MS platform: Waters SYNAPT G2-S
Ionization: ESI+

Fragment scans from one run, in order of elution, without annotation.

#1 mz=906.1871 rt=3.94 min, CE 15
[
147.0532, 25.9
149.0313, 14.0
221.0678, 49.0
222.0690, 12.1
266.9803, 30.4
281.0291, 59.4
282.0306, 17.6
324.9626, 15.5
340.9843, 30.9
340.9930, 42.4
341.9915, 36.2
342.9802, 11.8
342.9874, 15.6
355.0424, 79.0
355.0487, 27.8
356.0389, 18.0
357.0455, 15.0
429.0541, 100.0
430.0617, 17.5
431.0553, 13.5
906.1810, 40.2
906.1950, 27.6
]

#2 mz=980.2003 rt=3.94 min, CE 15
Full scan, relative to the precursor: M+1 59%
[
147.0552, 28.0
221.0686, 67.3
281.0286, 100.0
281.0382, 19.3
282.0334, 19.3
315.0777, 10.2
326.9384, 12.9
326.9459, 12.0
340.9889, 44.6
341.9887, 14.6
355.0412, 94.5
356.0484, 14.5
414.9980, 22.6
415.0078, 15.6
416.0064, 14.5
429.0588, 29.0
430.0590, 10.5
503.0644, 38.6
504.0717, 19.8
505.0566, 12.5
662.0859, 10.0
980.1919, 30.6
]

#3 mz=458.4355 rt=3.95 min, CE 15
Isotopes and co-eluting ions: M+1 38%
[
56.9499, 5.2
58.0613, 3.6
63.8971, 2.0
67.0349, 2.4
68.0704, 2.3
91.0468, 7.0
98.0896, 2.3
133.0766, 3.3
147.0553, 2.3
150.1898, 2.2
194.2051, 3.5
212.2220, 27.5
213.2219, 3.2
217.0309, 3.1
230.9707, 3.4
277.9916, 5.1
366.3792, 49.9
367.3664, 2.8
367.3827, 21.1
411.7382, 3.4
414.8687, 1.9
458.4361, 100.0
]

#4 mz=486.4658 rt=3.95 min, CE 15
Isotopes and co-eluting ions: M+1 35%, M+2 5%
[
91.0491, 3.7
92.0506, 3.4
199.2080, 3.0
212.2166, 5.6
212.2228, 4.2
240.2420, 4.4
240.2519, 6.8
241.2557, 4.3
259.1432, 3.8
293.2099, 2.9
358.0786, 3.0
379.0341, 3.0
380.7520, 3.3
394.4075, 39.6
394.4156, 16.0
394.7648, 2.8
395.4110, 11.1
395.4220, 3.9
396.4193, 5.2
400.9547, 6.3
430.8141, 6.8
486.4641, 100.0
]

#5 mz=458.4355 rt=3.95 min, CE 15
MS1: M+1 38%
[
58.0592, 2.9
88.9457, 1.7
92.0496, 1.4
112.8872, 2.9
162.1133, 2.2
198.2052, 3.0
199.2124, 4.2
212.2201, 27.8
271.1761, 1.4
274.9737, 2.8
291.2118, 3.5
298.1089, 3.7
301.1081, 4.3
321.9609, 1.4
327.0017, 1.5
364.8098, 3.9
366.3802, 59.8
367.3822, 25.3
394.7138, 1.5
404.1550, 1.7
443.0400, 1.7
458.4355, 100.0
]

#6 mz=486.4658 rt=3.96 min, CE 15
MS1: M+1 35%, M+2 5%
[
91.0474, 6.9
92.0518, 2.6
133.9706, 2.3
192.8176, 2.8
198.2050, 2.8
199.2076, 4.0
212.2230, 6.7
213.2238, 2.2
226.2351, 2.3
229.2555, 2.6
240.2504, 8.6
240.2567, 4.7
242.2518, 3.4
246.8695, 3.1
297.1613, 4.3
349.9397, 2.6
376.6527, 2.7
383.0805, 2.8
394.4110, 41.4
395.4131, 20.8
401.9523, 2.4
486.4665, 100.0
]

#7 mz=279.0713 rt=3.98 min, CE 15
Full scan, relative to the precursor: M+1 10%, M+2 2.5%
[
71.9856, 6.9
77.0319, 4.1
122.0494, 4.3
129.0616, 9.3
133.0564, 7.4
148.0428, 4.5
159.0988, 3.9
173.0367, 8.9
174.2069, 11.3
175.0829, 5.2
183.1311, 4.5
194.1338, 6.9
199.9912, 7.4
200.1119, 6.1
201.0301, 100.0
202.0325, 14.4
207.0859, 3.9
217.0516, 5.8
251.8468, 5.4
261.9611, 4.8
265.0993, 6.1
279.0736, 47.2
]

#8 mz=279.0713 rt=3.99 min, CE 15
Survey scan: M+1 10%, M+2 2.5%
[
105.0219, 7.6
125.0613, 3.2
136.0651, 3.2
137.1040, 3.2
143.0710, 3.4
152.0240, 4.2
154.0648, 5.2
166.9324, 7.2
171.0201, 6.6
173.0353, 6.4
173.0461, 6.4
178.0106, 3.6
179.0706, 3.6
183.0268, 4.0
192.8660, 4.4
200.0814, 3.0
201.0306, 100.0
202.0322, 9.8
223.0766, 3.6
253.1039, 8.4
255.7709, 4.6
279.0741, 58.4
]

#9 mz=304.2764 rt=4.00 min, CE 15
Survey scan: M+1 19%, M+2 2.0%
[
77.9062, 3.0
91.0474, 33.4
92.0500, 1.7
97.0690, 1.4
105.0831, 1.0
119.0436, 1.9
134.0591, 1.1
166.0899, 1.3
204.9976, 1.3
212.2219, 39.3
213.2234, 13.4
214.2270, 1.2
219.2761, 2.4
219.9216, 1.3
230.1348, 3.9
240.9209, 1.1
244.9032, 1.2
246.1136, 1.3
249.7873, 1.6
290.9448, 1.3
295.2846, 1.1
304.2765, 100.0
]

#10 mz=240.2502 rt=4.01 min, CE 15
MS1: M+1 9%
[
79.0490, 4.8
80.9175, 5.8
97.0584, 10.2
99.9781, 11.6
100.9495, 4.4
102.9618, 8.0
104.0439, 8.2
128.0383, 6.6
131.0496, 6.2
140.9599, 6.4
148.0747, 3.8
189.1599, 3.6
211.1271, 8.2
225.8613, 5.6
226.0817, 3.4
227.1015, 3.6
240.2492, 100.0
]

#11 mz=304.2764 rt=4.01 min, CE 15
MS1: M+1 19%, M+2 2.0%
[
58.0602, 2.0
86.9270, 1.1
91.0481, 31.7
131.8431, 1.5
134.9842, 1.1
160.0823, 1.6
161.0959, 1.5
161.9088, 1.6
164.1078, 1.0
185.1089, 1.7
187.0677, 1.6
207.1090, 1.1
212.2209, 66.6
213.2243, 7.0
213.2300, 2.6
214.2254, 2.8
235.1586, 1.0
250.9511, 1.9
252.1003, 1.1
266.9744, 1.1
281.1958, 2.1
304.2769, 100.0
]

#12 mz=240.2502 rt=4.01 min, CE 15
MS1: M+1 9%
[
95.0789, 4.5
98.9450, 3.9
98.9688, 4.5
105.0629, 7.6
107.0794, 3.1
118.0314, 7.4
142.0416, 3.9
142.9185, 4.5
164.0882, 11.5
180.0896, 3.1
186.0751, 5.1
203.1073, 3.3
214.0574, 4.3
227.0598, 3.1
240.2505, 100.0
]
